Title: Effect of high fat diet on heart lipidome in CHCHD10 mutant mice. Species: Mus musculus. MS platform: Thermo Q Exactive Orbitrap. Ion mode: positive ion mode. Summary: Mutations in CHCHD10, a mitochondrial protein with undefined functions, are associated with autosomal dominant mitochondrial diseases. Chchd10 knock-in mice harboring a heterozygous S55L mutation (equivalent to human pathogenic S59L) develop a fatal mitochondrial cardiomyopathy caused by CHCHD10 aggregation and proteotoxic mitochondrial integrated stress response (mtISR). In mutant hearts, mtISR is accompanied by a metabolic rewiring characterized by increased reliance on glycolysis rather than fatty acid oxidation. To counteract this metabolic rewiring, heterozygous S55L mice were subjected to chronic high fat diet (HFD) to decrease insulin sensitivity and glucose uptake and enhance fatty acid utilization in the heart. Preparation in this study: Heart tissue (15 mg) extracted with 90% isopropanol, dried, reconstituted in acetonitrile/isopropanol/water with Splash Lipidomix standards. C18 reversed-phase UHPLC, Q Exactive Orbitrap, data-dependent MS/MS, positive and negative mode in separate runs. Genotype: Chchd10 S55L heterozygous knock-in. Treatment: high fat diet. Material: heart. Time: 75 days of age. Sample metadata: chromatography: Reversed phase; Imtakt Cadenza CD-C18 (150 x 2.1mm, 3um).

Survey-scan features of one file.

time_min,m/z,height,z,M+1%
20.05,816.5239,8.3e5,1,52
20.05,710.5694,8.3e5,1,39
20.05,560.5399,5.3e5,1,52
20.05,771.6366,3.0e5,-,-
20.05,383.3304,2.4e5,-,-
20.05,579.5334,2.2e5,-,-
20.05,614.4828,2.1e5,-,-
20.07,608.5249,3.1e5,1,62
20.07,637.5555,2.6e5,-,-
20.07,891.6666,2.0e5,-,-
20.09,793.6131,1.5e6,1,76
20.09,833.6057,3.9e5,-,-
20.09,758.5091,2.6e5,-,-
20.09,724.5254,2.4e5,-,-
20.11,605.5509,4.2e6,1,41
20.11,829.6510,1.4e6,-,-
20.11,700.5704,4.7e5,1,47
20.11,670.5613,4.7e5,-,-
20.11,806.5097,4.4e5,-,-
20.11,830.5199,3.4e5,1,55
20.11,904.7435,2.5e5,-,-
20.11,912.7431,2.2e5,-,-
20.11,603.5342,2.1e5,-,-
20.11,541.5378,2.0e5,-,-
20.11,721.5050,1.8e5,-,-
20.13,784.5251,3.3e6,1,54
20.13,864.6469,2.5e6,1,48
20.13,822.5994,1.6e6,-,-
20.13,847.6890,8.7e5,1,51
20.15,848.6515,4.5e6,1,56
20.15,790.5335,2.7e6,1,49
20.15,1191.7725,5.0e5,-,-
20.15,783.5736,4.7e5,-,-
20.15,1134.7879,4.6e5,1,56
20.15,728.6009,2.5e5,-,-
20.15,802.4895,2.3e5,-,-
20.15,852.5041,2.1e5,-,-
20.15,954.6854,2.1e5,-,-
20.15,389.3449,1.9e5,-,-
20.17,853.6769,2.3e6,1,58
20.17,875.5091,2.7e5,1,64
20.17,671.5640,2.6e5,-,-
20.17,858.5194,2.2e5,-,-
20.17,807.5116,2.1e5,-,-
20.17,666.4630,2.0e5,-,-
20.19,716.5577,6.5e5,1,50
20.19,1156.7645,5.0e5,1,76
20.19,878.6598,4.3e5,-,-
20.19,424.4143,4.2e5,-,-
20.19,614.5539,3.6e5,-,-
20.19,624.5197,3.5e5,-,-
20.19,536.1651,2.6e5,-,-
20.19,701.4082,2.5e5,-,-
20.19,870.6313,1.9e5,1,50
20.19,733.5917,1.9e5,-,-
20.21,776.6154,4.3e6,1,51
20.21,821.6497,3.7e6,-,-
20.21,783.6336,1.5e6,1,44
20.21,692.5298,1.1e6,1,33
20.21,707.5014,8.8e5,-,-
20.21,751.5623,7.9e5,-,-
20.21,708.5098,7.0e5,1,47
20.21,799.6050,6.9e5,-,-
20.21,705.5278,2.1e5,-,-
20.21,368.3883,2.0e5,-,-
20.23,824.6125,2.9e6,1,48
20.23,872.7170,1.7e6,1,55
20.23,563.4645,1.6e6,1,32
20.23,862.6298,1.0e6,1,75
20.23,827.6602,8.8e5,-,-
20.23,1130.7517,7.7e5,1,61
20.23,523.4719,6.9e5,1,40
20.23,835.6643,5.6e5,1,52
20.23,1108.7711,5.5e5,1,74
20.23,579.4384,5.3e5,-,-
20.23,685.4358,5.1e5,1,49
20.23,909.5894,2.8e5,-,-
20.23,833.5845,2.3e5,-,-
20.23,373.3217,2.1e5,-,-
20.23,669.1775,1.9e5,-,-
20.23,738.5448,1.9e5,-,-
20.25,813.6822,4.3e6,1,53
20.25,655.4696,2.3e6,1,44
20.25,617.5138,1.5e6,1,51
20.25,558.5093,9.4e5,1,46
20.25,738.6228,9.3e5,1,47
20.25,889.6487,4.6e5,-,-
20.25,888.6452,4.3e5,-,-
20.25,625.5193,4.2e5,1,46
20.25,650.5348,3.8e5,-,-
20.25,651.5373,2.8e5,-,-
20.25,393.2972,2.1e5,-,-
20.25,837.5492,1.9e5,-,-
20.27,756.6338,3.1e6,1,48
20.27,681.4847,3.0e6,1,47
20.27,1189.7649,2.4e6,-,-
20.27,822.6369,2.1e6,1,53
20.27,599.5033,6.9e5,1,47
20.27,285.2419,5.7e5,-,-
20.27,338.3413,5.4e5,-,-
